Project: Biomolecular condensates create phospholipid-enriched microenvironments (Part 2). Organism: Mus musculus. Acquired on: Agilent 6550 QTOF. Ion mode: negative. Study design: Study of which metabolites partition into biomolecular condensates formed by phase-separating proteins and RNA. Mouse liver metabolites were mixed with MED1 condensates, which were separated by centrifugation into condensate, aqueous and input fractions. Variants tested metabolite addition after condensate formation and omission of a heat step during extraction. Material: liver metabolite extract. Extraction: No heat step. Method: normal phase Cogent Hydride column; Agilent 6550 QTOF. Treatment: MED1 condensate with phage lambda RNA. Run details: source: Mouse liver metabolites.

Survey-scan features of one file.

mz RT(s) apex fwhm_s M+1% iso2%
670.032 124 1.1e4 19 - -
566.020 124 1.1e4 13 - -
456.015 124 1.1e4 18 - -
357.006 125 1.6e4 37 - -
284.014 125 1.2e4 21 - -
288.006 125 1.2e4 8 - -
170.007 125 1.2e4 15 - -
386.010 125 1.0e4 7 - -
311.169 126 2.1e4 55 - -
394.999 126 1.5e4 53 - -
220.028 126 1.5e4 15 - -
375.006 126 1.5e4 32 - -
429.012 126 1.4e4 30 - -
350.010 126 1.2e4 24 - -
234.065 126 1.2e4 12 - -
188.000 127 1.8e4 61 - -
337.004 127 1.7e4 25 - -
275.002 127 1.6e4 25 - -
475.015 127 1.5e4 30 - -
445.008 127 1.5e4 60 - -
270.004 127 1.5e4 39 - -
347.999 127 1.4e4 12 - -
301.006 127 1.3e4 23 - -
366.014 127 1.2e4 13 - -
283.005 127 1.2e4 6 - -
452.012 127 1.1e4 15 - -
203.017 127 1.1e4 7 - -
729.024 127 1.1e4 13 - -
432.014 127 1.1e4 9 - -
259.002 128 2.7e4 106 - -
267.009 128 2.3e4 59 - -
363.003 128 1.8e4 45 - -
323.005 128 1.6e4 43 - -
159.030 128 1.4e4 9 - -
439.009 128 1.3e4 30 - -
516.017 128 1.2e4 25 - -
643.110 128 1.2e4 10 - -
530.019 128 1.1e4 17 - -
213.014 129 3.8e4 32 - -
209.067 129 2.0e4 19 - -
131.035 129 2.0e4 22 - -
87.045 129 1.4e4 7 - -
416.016 129 1.3e4 29 - -
250.994 129 1.3e4 9 - -
374.011 129 1.3e4 23 - -
276.024 129 1.2e4 26 - -
164.034 129 1.1e4 8 - -
255.088 130 2.3e4 28 - -
266.028 130 1.7e4 33 - -
319.000 130 1.5e4 41 - -
415.006 130 1.4e4 70 - -
218.007 130 1.4e4 25 - -
128.998 130 1.3e4 14 - -
462.015 130 1.1e4 13 - -
454.014 130 1.1e4 8 - -
413.010 131 1.4e4 22 - -
302.029 132 2.4e4 6 - -
268.993 132 2.2e4 88 - -
307.003 132 1.6e4 49 - -
272.002 132 1.4e4 24 - -
465.010 132 1.3e4 31 - -
339.198 132 1.3e4 22 - -
418.016 132 1.2e4 27 - -
419.008 133 1.5e4 42 - -
457.011 133 1.3e4 33 - -
649.025 133 1.2e4 13 - -
351.221 134 2.5e4 35 - -
339.006 134 1.6e4 41 - -
215.011 134 1.5e4 14 - -
263.000 134 1.4e4 25 - -
216.991 134 1.2e4 28 - -
39.004 135 4.1e4 138 - -
282.035 135 2.6e4 12 - -
370.999 135 1.8e4 32 - -
289.000 135 1.6e4 34 - -
207.000 135 1.4e4 23 - -
219.997 135 1.4e4 26 - -
348.004 135 1.4e4 20 - -
458.998 136 2.9e4 52 - -
361.006 136 1.7e4 72 - -
384.013 136 1.6e4 85 - -
290.011 136 1.5e4 32 - -
463.187 136 1.5e4 13 - -
426.015 136 1.3e4 15 - -
340.041 136 1.2e4 6 - -
254.988 137 3.6e4 24 - -
111.019 137 3.6e4 15 - -
332.174 137 3.6e4 19 46 -
343.003 137 3.1e4 113 - -
187.072 137 2.9e4 18 - -
306.051 137 2.3e4 5 - -
325.180 137 2.3e4 69 - -
370.115 137 2.0e4 10 - -
158.106 137 1.9e4 15 - -
209.005 137 1.8e4 11 - -
143.108 137 1.6e4 17 - -
324.999 137 1.5e4 12 - -
143.080 137 1.5e4 9 - -
527.013 137 1.3e4 8 - -
424.012 137 1.3e4 39 - -
295.890 137 1.2e4 10 - -
440.994 138 2.4e4 8 - -
379.252 138 2.3e4 31 - -
171.139 138 1.8e4 16 - -
303.083 138 1.7e4 7 - -
146.042 138 1.7e4 17 - -
313.005 138 1.6e4 28 - -
304.023 138 1.6e4 9 - -
285.999 138 1.5e4 30 - -
182.031 139 4.1e4 29 - -
330.035 139 3.0e4 13 - -
425.013 139 2.6e4 21 - -
135.972 139 1.9e4 46 - -
213.055 139 1.8e4 9 - -
471.006 139 1.3e4 64 - -
338.009 139 1.3e4 29 - -
401.106 140 4.5e4 9 - -
114.934 140 3.2e4 119 - -
330.004 140 1.9e4 89 - -
300.016 140 1.5e4 22 - -
269.249 140 1.4e4 11 - -
228.161 141 3.4e4 33 - -
108.487 141 3.2e4 27 - -
302.996 141 2.8e4 20 - -
331.001 141 2.2e4 12 - -
101.002 141 1.4e4 38 - -
94.981 142 3.7e4 40 - -
114.031 142 2.5e4 12 - -
118.928 142 2.0e4 64 - -
334.063 142 1.7e4 26 - -
97.004 142 1.6e4 7 - -
230.004 142 1.4e4 5 - -
405.021 143 4.5e4 173 - -
317.042 143 4.2e4 16 - -
331.038 143 2.7e4 15 - -
184.007 143 2.3e4 20 - -
469.004 143 1.8e4 54 - -
154.018 144 2.9e4 18 - -
60.017 144 1.3e4 5 - -
255.937 145 2.9e4 16 - -
441.003 145 2.1e4 47 - -
590.150 145 2.1e4 6 - -
373.008 146 2.6e4 112 - -
548.024 147 2.3e4 26 - -
254.994 148 2.6e4 31 - -
491.002 148 1.8e4 8 - -
127.002 148 1.7e4 51 - -
473.027 149 3.9e4 20 - -
250.954 152 3.6e4 16 - -
258.922 155 2.7e4 29 - -
503.008 156 2.1e4 74 - -
188.000 156 1.8e4 31 - -
131.035 157 2.7e4 15 - -
96.961 157 2.0e4 27 - -
386.019 157 1.8e4 9 - -
182.997 157 1.8e4 59 - -
330.041 158 3.6e4 53 - -
351.221 158 2.1e4 11 - -
178.051 158 1.9e4 8 - -
202.105 158 1.8e4 7 - -
199.171 158 1.7e4 6 - -
333.033 159 3.4e4 39 - -
503.268 159 3.2e4 22 - -
157.124 159 2.3e4 11 - -
143.082 159 2.3e4 15 - -
379.252 159 2.0e4 12 - -
227.202 159 2.0e4 6 - -
241.217 159 2.0e4 7 - -
295.890 159 1.9e4 8 - -
290.016 159 1.9e4 24 - -
307.103 159 1.8e4 34 - -
332.676 159 1.6e4 7 - -
272.002 159 1.6e4 11 - -
272.994 160 4.6e4 14 - -
174.955 160 4.2e4 15 - -
235.923 160 3.0e4 19 - -
334.062 160 2.3e4 53 - -
369.007 160 2.3e4 116 - -
171.139 160 2.2e4 14 - -
143.108 160 1.9e4 11 - -
352.858 160 1.9e4 4 - -
159.066 160 1.8e4 11 - -
284.268 160 1.7e4 4 - -
185.155 160 1.7e4 4 - -
151.061 160 3.8e4 10 - -
463.188 160 3.1e4 19 - -
215.067 160 2.0e4 51 - -
269.249 160 2.0e4 5 - -
173.959 162 4.2e4 19 - -
219.488 162 3.8e4 22 - -
158.106 162 3.7e4 20 - -
88.004 162 2.8e4 63 - -
123.545 162 2.7e4 16 - -
127.016 162 2.5e4 12 - -
132.996 162 2.0e4 4 - -
394.996 162 1.6e4 20 - -
212.980 162 1.7e4 31 - -
234.994 164 2.7e4 35 - -
197.029 164 1.7e4 13 - -
165.040 164 2.8e4 21 - -
